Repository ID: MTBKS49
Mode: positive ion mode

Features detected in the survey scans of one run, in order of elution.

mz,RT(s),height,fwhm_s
742.486,1047,3.8e1,5
569.430,1049,1.6e2,4
788.491,1049,8.1e1,7
684.578,1049,6.4e1,5
818.585,1049,1.1e2,3
838.576,1049,5.5e1,2
813.503,1050,1.9e2,5
529.394,1050,1.5e2,5
726.485,1050,1.5e2,5
489.361,1050,1.2e2,5
731.458,1050,5.3e1,4
309.208,1050,4.4e1,2
713.470,1050,4.4e1,5
142.097,1050,4.2e1,9
775.536,1050,3.8e1,5
726.491,1050,1.4e2,6
820.609,1050,1.0e2,4
633.406,1050,5.8e1,5
673.445,1050,4.6e1,5
686.461,1051,1.0e2,3
767.526,1051,9.8e1,4
748.456,1051,8.8e1,6
640.547,1051,4.6e1,5
702.454,1051,4.2e1,4
771.476,1051,5.1e1,2
596.501,1052,7.2e1,3
848.516,1053,4.3e1,10
955.629,1054,7.3e1,8
429.380,1054,3.9e1,4
236.961,1054,4.2e1,5
182.191,1055,9.2e1,4
338.345,1055,4.4e1,5
144.984,1056,1.2e2,6
103.958,1056,7.9e1,4
146.982,1056,7.0e1,8
112.089,1056,4.1e1,4
677.375,1056,1.4e2,5
888.538,1056,3.9e1,15
102.091,1059,8.3e1,11
606.292,1060,1.1e2,15
608.299,1060,7.6e1,4
955.642,1060,5.3e1,3
342.267,1061,4.7e1,4
103.959,1062,7.7e1,6
928.584,1063,3.6e1,6
848.514,1064,3.8e1,4
185.991,1069,1.8e2,3
874.445,1069,1.7e2,2
760.575,1069,1.6e2,3
855.478,1069,1.1e2,2
596.477,1069,8.5e1,4
161.974,1069,7.0e1,3
614.487,1069,1.6e2,4
119.963,1069,1.4e2,4
395.739,1069,1.3e2,2
479.176,1069,1.3e2,3
335.156,1069,1.3e2,4
549.213,1069,1.3e2,2
135.975,1069,1.3e2,4
525.207,1069,1.1e2,2
526.211,1069,1.1e2,2
111.522,1069,9.6e1,6
276.899,1069,9.1e1,3
550.218,1069,8.9e1,2
363.805,1069,8.4e1,2
105.963,1069,8.3e1,2
102.509,1069,7.6e1,4
1032.521,1069,7.4e1,3
365.799,1069,7.0e1,3
735.592,1069,6.2e1,3
267.898,1070,1.7e2,4
273.894,1070,1.4e2,3
256.890,1070,1.3e2,3
248.867,1070,1.2e2,4
258.882,1070,8.4e1,3
113.018,1070,7.9e1,3
283.860,1070,7.1e1,2
314.902,1070,4.8e1,4
223.990,1070,1.5e2,5
153.963,1070,1.1e2,5
156.991,1070,9.7e1,4
178.993,1071,1.9e2,8
112.969,1071,9.0e1,3
496.251,1071,8.7e1,5
246.869,1071,5.9e1,3
109.970,1071,8.0e1,7
149.991,1072,1.2e2,7
126.971,1072,1.1e2,5
124.963,1072,9.8e1,8
155.972,1072,8.7e1,8
146.988,1072,7.7e1,5
142.960,1072,7.2e1,2
341.899,1072,4.2e1,6
102.014,1072,3.7e1,4
165.988,1072,3.7e1,4
152.978,1072,3.9e1,7
135.929,1073,1.9e2,2
176.956,1073,1.4e2,4
281.857,1073,7.0e1,4
158.005,1073,5.2e1,6
294.868,1073,4.8e1,3
101.075,1073,3.8e1,5
177.058,1073,3.8e1,7
108.964,1074,1.7e2,9
140.999,1074,1.3e2,6
279.860,1074,6.9e1,11
241.887,1074,5.5e1,13
110.955,1074,5.5e1,7
271.897,1075,6.0e1,5
260.887,1075,4.6e1,4
225.893,1076,4.3e1,10
110.020,1076,1.2e2,8
299.879,1076,5.9e1,8
149.939,1077,9.0e1,22
122.967,1077,5.1e1,12
131.978,1077,5.0e1,4
225.887,1077,3.9e1,7
318.794,1077,6.4e1,4
260.883,1077,5.4e1,5
404.794,1077,4.0e1,6
244.870,1078,8.0e1,11
277.863,1078,6.6e1,19
365.794,1078,4.6e1,5
264.874,1078,4.2e1,5
111.971,1078,1.7e2,15
363.788,1078,1.0e2,4
285.892,1078,5.5e1,3
330.803,1078,5.0e1,4
409.775,1078,4.1e1,4
408.786,1079,8.5e1,14
147.937,1079,8.1e1,14
155.974,1079,4.4e1,8
376.797,1079,3.7e1,2
261.873,1079,1.1e2,5
147.940,1079,9.0e1,8
289.891,1079,7.2e1,13
303.881,1079,6.0e1,7
306.892,1079,5.1e1,7
299.889,1079,4.9e1,5
298.868,1080,7.9e1,6
385.843,1080,3.8e1,4
142.964,1080,1.8e2,40
112.960,1080,1.4e2,12
263.868,1080,9.1e1,6
285.896,1080,5.9e1,4
481.718,1081,5.3e1,7
288.893,1081,4.6e1,16
114.282,1081,4.6e1,8
256.861,1081,1.2e2,6
139.965,1082,1.5e2,38
159.970,1082,1.3e2,41
363.793,1082,9.1e1,3
446.770,1082,4.1e1,4
474.696,1083,4.2e1,4
667.578,1083,3.7e1,7
257.854,1083,1.4e2,24
300.880,1083,1.2e2,15
247.865,1083,6.3e1,9
406.772,1083,5.5e1,4
592.621,1083,3.8e1,4
575.647,1083,3.7e1,3
488.743,1083,3.7e1,5
342.816,1083,3.7e1,7
298.870,1084,1.0e2,7
403.758,1084,6.4e1,6
300.874,1084,1.2e2,12
304.870,1084,1.1e2,8
303.875,1084,8.2e1,5
297.880,1084,6.5e1,21
131.976,1084,5.6e1,16
256.857,1085,1.4e2,5
253.856,1085,1.1e2,6
513.684,1085,3.7e1,5
541.669,1085,3.6e1,6
404.762,1085,7.3e1,7
301.856,1085,7.1e1,5
302.863,1086,8.4e1,5
156.973,1086,6.4e1,9
407.757,1086,4.8e1,4
378.839,1086,4.2e1,10
255.857,1086,9.0e1,13
405.761,1086,6.6e1,8
442.771,1086,5.1e1,6
638.595,1086,3.7e1,11
294.878,1087,5.9e1,6
400.753,1087,5.2e1,15
441.766,1087,5.0e1,8
445.762,1087,4.6e1,8
523.675,1087,3.7e1,5
548.655,1087,3.7e1,4
261.863,1088,1.1e2,5
403.752,1088,7.7e1,8
401.750,1088,7.0e1,6
289.887,1088,6.0e1,12
398.752,1088,4.5e1,5
440.764,1088,3.9e1,8
443.771,1089,5.2e1,8
439.763,1089,4.9e1,8
479.704,1089,4.4e1,6
478.697,1089,4.2e1,5
145.932,1089,6.0e1,2
378.844,1090,5.4e1,3
487.735,1091,5.2e1,4
485.743,1091,4.5e1,8
383.842,1092,1.1e2,15
491.747,1092,4.7e1,7
147.935,1092,6.0e1,7
399.758,1092,5.8e1,4
244.871,1092,4.4e1,7
490.759,1093,4.1e1,2
443.759,1093,4.3e1,6
404.748,1094,4.6e1,5
398.756,1094,4.2e1,5
156.969,1094,4.5e1,5
387.846,1094,3.9e1,6
445.765,1094,3.8e1,4
256.859,1095,9.7e1,9
403.758,1095,6.3e1,5
487.745,1095,6.0e1,11
341.814,1095,5.0e1,6
299.878,1095,4.5e1,9
381.844,1095,7.6e1,26
255.852,1095,6.6e1,3
489.745,1095,4.8e1,4
138.978,1096,6.6e1,12
301.861,1096,5.3e1,9
297.875,1096,4.6e1,6
256.857,1097,8.7e1,18
145.930,1097,5.4e1,9
342.817,1098,5.3e1,13
344.813,1098,3.8e1,10
380.843,1098,1.2e2,54
388.846,1098,5.7e1,11
490.748,1099,4.8e1,4
297.083,1099,4.5e1,10
178.992,1099,3.9e1,37
253.855,1099,6.3e1,12
383.843,1100,1.2e2,33
384.843,1100,1.1e2,23
385.843,1100,9.8e1,16
378.844,1100,6.6e1,34
489.757,1100,6.6e1,3
379.843,1100,6.5e1,46
491.751,1100,5.0e1,4
340.816,1100,4.2e1,11
345.902,1100,3.9e1,16
382.843,1100,1.2e2,25
186.958,1101,1.6e2,6
488.743,1101,5.8e1,3
149.937,1102,6.5e1,11
485.752,1102,4.8e1,4
386.844,1103,9.6e1,32
491.742,1103,5.5e1,4
289.885,1104,4.8e1,5
344.817,1104,4.4e1,16
339.819,1104,6.0e1,32
125.967,1104,4.8e1,30
263.873,1104,4.7e1,4
302.864,1105,4.6e1,6
341.813,1106,5.7e1,6
281.051,1106,4.2e1,10
488.752,1106,5.9e1,16
388.841,1107,5.6e1,9
147.944,1107,6.7e1,4
257.853,1107,6.2e1,9
489.753,1108,7.1e1,6
405.753,1109,4.7e1,6
253.859,1109,5.2e1,5
149.933,1109,4.7e1,8
138.975,1109,4.6e1,16
388.846,1109,4.5e1,5
142.992,1110,6.8e1,8
487.751,1110,5.9e1,6
343.814,1110,4.9e1,13
297.085,1111,7.0e1,19
403.748,1111,4.4e1,5
142.996,1112,4.9e1,5
248.867,1112,3.7e1,4
341.817,1112,6.4e1,24
259.859,1114,6.8e1,4
263.869,1114,4.0e1,2
485.744,1114,5.2e1,16
381.842,1115,6.3e1,18
345.816,1116,5.0e1,34
140.954,1116,5.1e1,41
116.956,1116,3.9e1,11
489.753,1117,6.0e1,9
259.858,1118,7.4e1,15
342.821,1119,5.6e1,4
343.812,1119,4.8e1,4
444.762,1119,4.4e1,7
116.953,1120,5.0e1,12
487.739,1120,4.6e1,3
490.753,1120,4.3e1,4
403.751,1120,3.7e1,19
382.842,1120,9.6e1,17
147.936,1121,5.2e1,3
297.085,1122,7.2e1,21
149.938,1122,5.3e1,12
300.867,1122,5.1e1,6
491.741,1122,5.1e1,5
149.934,1122,4.6e1,5
488.743,1123,4.5e1,11
186.958,1124,1.4e2,5
146.066,1124,4.1e1,38
339.823,1125,6.2e1,4
258.888,1125,5.1e1,4
147.945,1126,8.3e1,10
343.816,1126,5.1e1,16
182.972,1127,1.6e2,13
117.962,1127,5.6e1,13
388.836,1127,3.9e1,6
342.819,1127,4.8e1,6
140.956,1129,4.3e1,3
385.840,1129,6.1e1,10
116.956,1129,6.1e1,9
281.053,1131,5.4e1,34
117.963,1131,3.7e1,10
384.840,1131,7.8e1,8
125.967,1131,5.8e1,21
149.936,1131,5.1e1,10
339.818,1132,5.3e1,4
377.845,1132,4.3e1,7
489.737,1133,3.7e1,5
483.750,1133,3.7e1,6
259.857,1134,4.1e1,3
381.847,1134,4.0e1,4
182.968,1134,1.5e2,20
142.992,1134,8.2e1,24
185.989,1134,3.8e1,13
491.755,1135,4.8e1,7
487.750,1135,4.0e1,6
385.843,1135,4.9e1,8
223.062,1135,3.7e1,4
485.751,1136,3.9e1,6
344.814,1137,4.9e1,5
381.841,1137,4.1e1,19
382.843,1137,7.8e1,26
343.818,1138,5.1e1,8
489.751,1138,4.3e1,7
142.962,1138,7.1e1,8
341.816,1139,6.3e1,24
386.841,1140,5.7e1,10
297.087,1141,6.9e1,6
144.966,1141,4.3e1,8
149.933,1141,3.8e1,3
223.065,1141,3.7e1,6
116.954,1142,6.1e1,23
130.967,1142,5.9e1,27
142.993,1143,8.1e1,11
345.813,1143,5.3e1,12
383.845,1143,5.3e1,4
117.959,1143,4.8e1,5
487.745,1143,3.6e1,8
341.820,1144,6.0e1,6
259.856,1145,3.6e1,8
380.845,1145,5.7e1,9
146.953,1145,3.9e1,5
159.970,1146,5.5e1,9
488.746,1146,4.1e1,11
339.818,1147,5.5e1,32
125.968,1147,4.5e1,4
344.809,1147,4.0e1,4
186.982,1149,1.2e2,4
142.993,1149,7.0e1,5
281.050,1150,4.9e1,2
117.981,1150,4.3e1,5
340.815,1150,3.7e1,12
281.054,1152,6.3e1,7
383.840,1152,5.4e1,11
386.838,1152,4.8e1,6
144.964,1152,3.9e1,5
117.962,1152,5.8e1,5
385.845,1152,4.0e1,5
185.989,1152,3.8e1,22
380.844,1154,5.3e1,19
146.959,1154,3.7e1,6
182.965,1155,1.2e2,4
345.817,1156,4.4e1,14
223.065,1156,3.7e1,15
139.989,1156,1.3e2,65
147.946,1156,8.2e1,4
161.973,1157,4.2e1,7
149.936,1158,4.7e1,15
382.839,1159,6.0e1,8
147.949,1160,6.8e1,5
386.838,1160,4.0e1,5
385.839,1162,4.2e1,5
343.817,1162,4.7e1,15
146.067,1162,3.6e1,13
139.987,1165,1.1e2,3
